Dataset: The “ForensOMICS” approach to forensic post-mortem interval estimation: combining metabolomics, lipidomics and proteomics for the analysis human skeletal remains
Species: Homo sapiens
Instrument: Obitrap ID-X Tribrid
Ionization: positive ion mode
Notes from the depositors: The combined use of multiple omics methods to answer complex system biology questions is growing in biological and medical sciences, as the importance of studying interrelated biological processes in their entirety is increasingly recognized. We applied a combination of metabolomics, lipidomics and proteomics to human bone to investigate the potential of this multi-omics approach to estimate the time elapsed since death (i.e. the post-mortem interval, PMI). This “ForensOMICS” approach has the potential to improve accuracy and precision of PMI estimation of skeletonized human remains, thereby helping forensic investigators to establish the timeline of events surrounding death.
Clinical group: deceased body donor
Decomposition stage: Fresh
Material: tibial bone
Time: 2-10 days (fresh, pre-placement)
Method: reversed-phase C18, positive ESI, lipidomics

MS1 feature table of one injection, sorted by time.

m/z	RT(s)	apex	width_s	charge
1124.8254	77	5.9e5	3	1
1080.7995	77	5.9e5	5	1
860.6682	77	5.6e5	4	1
716.5538	77	5.5e5	4	1
843.5850	77	5.5e5	5	-
727.0262	77	5.4e5	5	-
878.6418	77	5.3e5	4	-
705.0128	77	5.3e5	5	-
924.1413	77	5.2e5	3	-
821.5713	77	5.2e5	8	1
505.8926	77	5.2e5	5	-
876.6628	77	5.1e5	3	1
598.4902	77	5.1e5	4	-
870.2578	77	4.9e5	4	-
901.6261	77	4.9e5	5	2
629.4700	77	4.7e5	4	-
717.5226	77	4.7e5	5	2
749.0395	77	4.7e5	2	-
705.3346	77	4.6e5	3	-
772.6155	77	4.5e5	3	-
689.5261	77	4.4e5	5	-
800.5613	77	4.2e5	4	-
1052.7682	77	4.1e5	5	1
1008.7422	77	4.1e5	4	1
524.4533	77	4.0e5	3	-
760.5793	77	4.0e5	2	-
771.0525	77	4.0e5	9	-
497.4257	77	4.0e5	3	-
1096.7946	77	3.9e5	3	1
761.5486	77	3.9e5	4	-
740.0394	77	3.9e5	2	-
788.6110	77	3.7e5	5	1
636.7814	77	3.7e5	6	-
436.4010	77	3.7e5	3	-
480.4274	77	3.6e5	4	-
832.6364	77	3.6e5	4	1
660.9872	77	3.5e5	12	-
541.4160	77	3.5e5	4	-
793.0658	77	3.5e5	6	-
733.5528	77	3.5e5	6	-
